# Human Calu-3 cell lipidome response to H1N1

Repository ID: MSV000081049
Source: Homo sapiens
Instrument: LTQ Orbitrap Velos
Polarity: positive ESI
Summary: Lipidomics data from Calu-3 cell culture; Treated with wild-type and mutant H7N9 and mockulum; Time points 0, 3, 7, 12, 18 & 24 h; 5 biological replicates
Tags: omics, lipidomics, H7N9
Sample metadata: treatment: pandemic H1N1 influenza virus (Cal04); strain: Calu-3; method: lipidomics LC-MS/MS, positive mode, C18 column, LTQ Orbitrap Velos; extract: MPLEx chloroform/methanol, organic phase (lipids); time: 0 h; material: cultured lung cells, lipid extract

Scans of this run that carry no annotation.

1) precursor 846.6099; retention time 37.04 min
#Peak m/z,relative abundance
829.7140,0.04
828.6946,0.06
828.0168,0.04
803.3108,0.03
790.8845,0.03
788.5786,0.03
787.5889,0.37
772.6976,0.03
761.2159,0.07
759.6273,0.18
748.5580,0.06
700.0464,0.04
662.4297,0.03
661.6656,1.00
628.3201,0.05
564.2445,0.03
538.3126,0.03

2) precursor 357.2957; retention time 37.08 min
#Peak m/z,relative abundance
326.8486,0.28
317.8509,0.03
316.8536,1.00
298.8415,0.06
287.0012,0.05
267.9638,0.32
237.9165,0.04
227.9214,0.11
115.0374,0.36

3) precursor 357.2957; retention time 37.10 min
#Peak m/z,relative abundance
348.8175,0.05
340.2051,0.13
339.1180,0.29
329.0901,0.05
315.1855,0.03
313.2261,0.05
296.9647,0.09
245.1116,1.00
227.1382,0.11
132.9898,0.19
114.9590,0.33

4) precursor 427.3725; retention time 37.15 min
#Peak m/z,relative abundance
129.0529,0.40
111.0425,1.00
109.0991,0.03
101.0584,0.66
95.0844,0.04

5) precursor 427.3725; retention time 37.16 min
#Peak m/z,relative abundance
410.4266,0.03
409.3798,0.07
287.2968,0.32
269.1748,1.00
129.0848,0.14
111.0968,0.04

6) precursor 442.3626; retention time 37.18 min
#Peak m/z,relative abundance
433.4560,0.09
426.1763,0.05
425.3191,0.86
424.1984,0.32
418.0754,0.13
415.0309,0.08
407.4335,0.09
393.3631,0.05
387.1447,0.12
386.2980,0.08
384.2951,0.19
382.3188,0.28
379.3699,0.09
369.3130,1.00
368.0989,0.16
367.1572,0.06
364.2747,0.16
356.9197,0.17
321.2925,0.06
317.2559,0.05
313.2585,0.48
312.3546,0.12
309.2122,0.06
302.2850,0.06
299.1919,0.18
298.1476,0.06
284.1626,0.30
283.3258,0.20
271.2472,0.19
270.2186,0.25
260.0794,0.05
245.2884,0.06
242.2509,0.10
196.1559,0.08
129.0692,0.06
101.0297,0.07

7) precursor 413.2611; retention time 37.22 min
#Peak m/z,relative abundance
396.2450,0.32
395.2957,1.00
381.3234,0.04
379.1703,0.06
377.2606,0.20
371.2433,0.13
365.6853,0.04
356.3807,0.06
355.2673,0.30
354.2030,0.07
353.2455,0.32
351.1580,0.08
328.0348,0.05
325.2169,0.10
313.1442,0.29
307.1244,0.05
302.1692,0.13
301.0603,0.94
299.3127,0.06
287.1554,0.11
273.1135,0.14
269.1043,0.74
267.0508,0.06
255.1955,0.49
239.1057,0.07
238.1023,0.04
226.1033,0.07
221.2077,0.04
215.1050,0.10
209.0467,0.05
188.9843,0.08
180.8403,0.06
170.9898,0.11
170.1111,0.11
166.8379,0.06
128.9160,0.23

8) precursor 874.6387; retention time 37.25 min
#Peak m/z,relative abundance
867.7855,0.04
856.7688,0.07
856.1027,0.04
830.7144,0.04
818.6514,0.04
815.5247,0.04
789.6499,0.15
787.5386,0.38
689.6848,1.00
593.2911,0.04
590.2909,0.06
448.3621,0.06
286.9787,0.06

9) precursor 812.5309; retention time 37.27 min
#Peak m/z,relative abundance
795.7723,0.03
794.7329,0.07
781.0424,0.03
756.5231,0.10
754.6852,0.04
753.6138,0.12
752.8365,0.07
735.4355,0.04
726.1724,0.06
725.5479,0.98
714.6995,0.26
671.7433,0.05
666.5610,0.03
655.5061,0.06
654.5728,0.08
645.7526,0.04
627.6587,0.55
605.6268,1.00
594.3087,0.04
591.7167,0.03
559.4521,0.05
548.3447,0.05
528.3897,0.06
526.3059,0.04
513.9506,0.04
454.2549,0.05
207.9937,0.78
184.0968,0.06

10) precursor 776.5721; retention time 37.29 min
#Peak m/z,relative abundance
760.7737,0.06
759.5326,0.11
758.6600,0.93
740.4536,0.04
733.5455,0.08
720.5991,0.06
719.5968,0.05
717.3959,0.31
716.5914,0.09
713.3080,0.10
711.8376,0.05
704.2881,0.05
688.9589,0.04
680.4106,0.19
660.2651,0.06
656.7310,0.05
652.9095,0.11
645.9373,0.07
643.5133,0.07
636.3312,0.10
625.7720,0.04
624.7908,0.09
607.3796,0.04
592.3606,0.07
591.6456,0.73
549.3942,0.09
486.2967,0.04
436.0430,0.08
420.3487,0.10
339.3625,0.06
322.3764,0.08
312.3183,0.07
267.1243,0.06
265.1177,0.08
184.9856,0.17
184.0670,1.00

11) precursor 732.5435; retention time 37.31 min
#Peak m/z,relative abundance
723.6578,0.04
715.5471,0.16
714.5990,0.23
696.8625,0.03
672.8086,0.05
671.5343,0.03
643.5127,0.05
634.5538,0.07
604.8352,0.04
591.6627,0.10
547.3310,0.04
393.3413,0.03
184.0782,1.00

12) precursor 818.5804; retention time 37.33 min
#Peak m/z,relative abundance
801.5481,0.23
800.5372,0.26
782.4470,0.22
780.0448,0.04
774.3668,0.04
764.5571,0.05
762.6219,0.08
759.5719,0.23
757.7312,0.05
752.9124,0.04
738.2848,0.06
733.4205,0.10
731.6465,0.34
724.0229,0.09
720.7157,0.09
707.2373,0.06
700.4403,0.05
698.3921,0.05
694.6943,0.04
674.7609,0.04
672.4059,0.04
670.5219,0.04
633.6180,1.00
632.4323,0.04
608.9465,0.05
594.3965,0.07
556.2618,0.05
552.5172,0.04
516.2576,0.04
507.4089,0.04
504.5795,0.04
495.3788,0.04
395.3370,0.04
385.1707,0.04
284.1917,0.05
184.0111,0.18

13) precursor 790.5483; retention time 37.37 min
#Peak m/z,relative abundance
790.5460,0.58
775.1322,0.04
773.5830,0.09
772.5389,0.16
762.4617,0.05
748.6293,0.04
747.0804,0.08
732.2568,0.04
731.5604,0.27
706.1632,0.06
702.3868,0.09
691.3400,0.03
667.6796,0.06
622.5392,0.04
605.5681,1.00
604.6418,0.06
591.3687,0.07
569.7458,0.03
547.2720,0.03
462.4587,0.03
436.2941,0.03
184.0395,0.12

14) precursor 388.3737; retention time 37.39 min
#Peak m/z,relative abundance
344.0157,0.17
296.3274,1.00
206.9707,0.16
133.0842,0.95
128.9518,0.35
91.0532,0.64

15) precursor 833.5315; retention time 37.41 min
#Peak m/z,relative abundance
746.4697,0.41
324.7681,0.04
257.3059,0.04
219.1705,0.16
185.0743,0.12
184.0707,1.00
162.9406,0.03

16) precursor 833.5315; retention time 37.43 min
#Peak m/z,relative abundance
816.5514,0.12
815.7279,0.09
805.7101,0.05
798.0806,0.09
792.3887,0.13
790.2896,0.05
777.2136,0.06
775.2346,0.06
774.4927,0.15
773.6271,0.09
770.5732,0.28
760.8617,0.05
756.9409,0.05
748.6575,0.11
747.3608,0.05
746.5217,1.00
745.6923,0.07
735.6553,0.05
717.1924,0.05
712.6191,0.05
701.4364,0.05
672.7719,0.07
667.8489,0.07
648.5259,0.13
615.6616,0.04
592.2977,0.07
580.6803,0.07
578.2623,0.07
552.4517,0.15
520.5491,0.05
430.3008,0.07
425.2763,0.05
356.1955,0.15
355.1379,0.21
340.9792,0.08
219.1225,0.07

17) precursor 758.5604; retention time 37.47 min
#Peak m/z,relative abundance
741.4659,0.08
740.4626,0.29
723.7808,0.06
702.3424,0.05
700.4510,0.03
699.5559,0.24
698.9241,0.07
673.4922,0.07
654.9894,0.04
617.7285,0.17
604.3699,0.03
589.3813,0.03
504.1933,0.07
503.2524,0.17
459.3795,0.03
452.3569,0.03
430.2624,0.04
429.1237,0.20
415.1580,0.05
367.3131,0.03
355.0831,0.08
341.1221,0.05
282.1038,0.04
280.9845,0.26
184.0018,1.00

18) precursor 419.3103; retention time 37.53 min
#Peak m/z,relative abundance
402.2303,0.07
401.3510,0.13
293.1432,0.85
289.2353,0.04
279.1336,0.07
275.1292,1.00
274.3441,0.13
261.1542,0.04
167.1043,0.03
149.0338,0.08
127.0611,0.66
113.1127,0.04
71.0688,0.06

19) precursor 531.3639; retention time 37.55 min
#Peak m/z,relative abundance
531.3633,0.89
522.9561,0.26
514.4025,0.48
513.4067,1.00
512.1553,0.12
509.2312,0.11
499.5461,0.12
496.4627,0.36
495.2538,0.14
493.4073,0.14
489.4618,0.09
488.5413,0.34
487.4627,0.21
479.3618,0.09
473.3695,0.45
471.2319,0.41
467.9228,0.11
458.2333,0.08
457.3266,0.19
441.1755,0.13
433.0080,0.08
429.4457,0.13
428.3963,0.12
427.3113,0.12
419.3486,0.10
401.4878,0.24
373.1577,0.13
370.2740,0.09
363.1114,0.18
343.1958,0.12
291.2581,0.13
283.2769,0.09
229.1360,0.09
223.1758,0.14
193.2286,0.13
160.9327,0.10

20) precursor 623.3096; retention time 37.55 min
#Peak m/z,relative abundance
623.3082,1.00
567.2444,0.01
511.1843,0.01
435.1535,0.11
434.1510,0.12
433.1481,0.04
379.0911,0.01
378.0894,0.02
377.0858,0.01
322.0274,0.01
321.0244,0.01
296.1090,0.01
295.1058,0.01
244.9941,0.01
190.1642,0.01
189.1611,0.01
148.1181,0.01
147.1148,0.02

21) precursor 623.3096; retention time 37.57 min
#Peak m/z,relative abundance
567.2996,1.00
566.2633,0.24
511.2221,0.31
510.2674,0.20
509.2437,0.04
455.2159,0.06
435.1870,0.32
434.1702,0.31
433.1923,0.09
379.1626,0.03
378.1700,0.05
337.2115,0.08
336.3090,0.08
335.2169,0.07
280.0974,0.04
273.2619,0.04
272.2456,0.06
271.2013,0.04
243.1990,0.04
242.2346,0.04

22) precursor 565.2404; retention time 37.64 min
#Peak m/z,relative abundance
565.2396,0.28
509.1776,0.76
453.1164,0.64
397.0543,0.18
377.0864,0.16
335.1725,0.15
321.0242,0.04
297.1209,0.11
279.1107,0.68
271.2018,0.46
243.1708,0.09
241.0592,0.14
231.0749,0.03
223.0486,1.00
215.1399,0.40
213.1606,0.09
205.0388,0.04
197.1297,0.03
193.0385,0.08
187.1089,0.03
175.0130,0.05
159.0783,0.15
147.1147,0.04
121.0995,0.03

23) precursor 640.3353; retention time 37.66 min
#Peak m/z,relative abundance
624.1670,0.04
623.3845,1.00
622.7075,0.24
613.3719,0.04
585.3511,0.04
584.4587,0.13
583.0553,0.16
581.4660,0.05
569.3894,0.03
553.5662,0.06
517.7041,0.03
499.3956,0.05
434.2230,0.07
428.2908,0.04
393.2878,0.04
354.1789,0.03
353.1692,0.08
328.8257,0.04
324.3638,0.04
269.1177,0.03

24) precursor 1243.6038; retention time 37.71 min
#Peak m/z,relative abundance
1225.7775,0.06
1206.8353,0.05
1203.5354,0.03
1058.1465,0.03
623.9659,0.05
623.3249,0.52
622.3851,1.00
621.3929,0.63

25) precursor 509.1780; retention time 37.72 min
#Peak m/z,relative abundance
509.1787,0.07
453.1172,0.20
397.0551,0.13
297.1214,0.10
279.1109,0.14
241.0593,0.18
223.0490,1.00
205.0387,0.04
175.0132,0.05
159.0784,0.04
143.0838,0.05
141.0682,0.04

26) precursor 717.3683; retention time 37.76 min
#Peak m/z,relative abundance
630.7074,0.06
621.2927,0.15
510.1590,0.12
509.1620,0.11
444.3058,0.08
381.0956,0.07
289.0151,0.07
219.1711,0.92
217.1553,0.23
187.2375,0.07
184.0705,1.00
174.0186,0.06
163.1094,0.13
159.1865,0.07
151.0375,0.08
136.1163,0.07
115.0744,0.08
102.1194,0.05
97.0747,0.66
97.0194,0.07

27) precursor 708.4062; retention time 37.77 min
#Peak m/z,relative abundance
630.6287,0.04
621.2999,0.23
509.1686,0.14
465.0657,0.04
453.1207,0.05
384.7657,0.03
222.0969,0.03
208.8608,0.04
185.0742,0.14
184.0706,1.00
168.2146,0.03
124.9981,0.06
109.9467,0.03

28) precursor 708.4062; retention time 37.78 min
#Peak m/z,relative abundance
682.2114,1.00
679.1224,0.92
668.9781,0.60
666.3655,0.41
646.4117,0.42
592.9617,0.20
545.3591,0.91
451.3188,0.29
396.2858,0.41
226.9690,0.18
184.2251,0.51

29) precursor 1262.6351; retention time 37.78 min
#Peak m/z,relative abundance
1244.8087,0.14
1217.7394,0.15
1208.6853,0.17
1057.1626,0.04
1025.6321,0.22
1013.3124,0.03
953.1375,0.37
952.2917,0.24
951.6801,1.00

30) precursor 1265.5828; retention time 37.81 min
#Peak m/z,relative abundance
645.3068,0.64
644.3303,1.00
643.3493,0.61

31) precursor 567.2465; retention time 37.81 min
#Peak m/z,relative abundance
567.2454,1.00
511.1828,0.35
510.1746,0.10
455.1217,0.15
454.1195,0.08
399.0618,0.04
379.0920,0.26
378.0892,0.20
377.0867,0.09
357.1786,0.02
355.8817,0.03
281.1169,0.07
280.1137,0.14
279.1104,0.08
275.0193,0.02
273.2091,0.06
272.2062,0.07
225.0534,0.05
224.0526,0.08
223.0481,0.15
217.1471,0.05
216.1432,0.10
215.1405,0.05
200.1887,0.02
174.0863,0.03
159.0791,0.04
148.1175,0.03
145.1291,0.02

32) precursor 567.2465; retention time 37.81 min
#Peak m/z,relative abundance
511.1920,1.00
510.2483,0.27
509.2138,0.03
455.1161,0.04
454.1253,0.03
378.1229,0.04
377.1293,0.03
337.2401,0.07
336.2205,0.08
335.2278,0.06
280.1077,0.06
273.1927,0.04
272.1591,0.04

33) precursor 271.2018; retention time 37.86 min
#Peak m/z,relative abundance
215.1716,1.00
211.1093,0.11
159.0546,0.23
157.1723,0.04
121.1611,0.03
71.1001,0.04

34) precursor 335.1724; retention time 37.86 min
#Peak m/z,relative abundance
305.1388,0.04
283.3503,0.04
281.0551,0.07
279.0692,1.00
277.2011,0.14
271.1657,0.45
255.3094,0.06
243.1597,0.44
223.0737,0.27
215.1938,0.09
213.1914,0.07
205.0188,0.06

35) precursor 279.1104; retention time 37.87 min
#Peak m/z,relative abundance
249.1783,0.04
223.9284,0.04
223.0564,1.00
221.9511,0.04
215.1305,0.23
204.9615,0.14
199.2440,0.06
197.1874,0.06
141.0314,0.04

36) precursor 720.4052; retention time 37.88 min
#Peak m/z,relative abundance
703.6564,0.08
703.0491,0.16
696.4768,0.16
693.8531,0.21
678.3519,0.14
648.5977,0.26
636.1812,0.12
621.2200,1.00
608.6160,0.16
515.5199,0.08
369.1684,0.07
367.1942,0.21
341.9673,0.08
185.0022,0.15
183.9298,0.30

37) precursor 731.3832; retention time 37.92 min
#Peak m/z,relative abundance
646.2900,0.04
643.2833,0.13
621.2997,0.04
565.2288,0.03
185.0744,0.12
184.0707,1.00
111.0905,0.13
111.0543,0.06

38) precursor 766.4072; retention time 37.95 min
#Peak m/z,relative abundance
184.0706,0.66
146.1155,0.22
128.1053,1.00
124.9984,0.04

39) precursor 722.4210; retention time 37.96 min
#Peak m/z,relative abundance
623.3015,0.03
185.0744,0.14
184.0706,1.00
102.1265,0.23
102.0901,0.38
101.1141,0.18
100.1108,0.64

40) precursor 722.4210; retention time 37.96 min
#Peak m/z,relative abundance
715.2015,0.33
705.4258,1.00
704.2286,0.79
692.2968,0.94
662.5281,0.46
623.4891,0.44
604.0010,0.24
539.3646,0.72
401.3419,0.29
184.1336,0.45
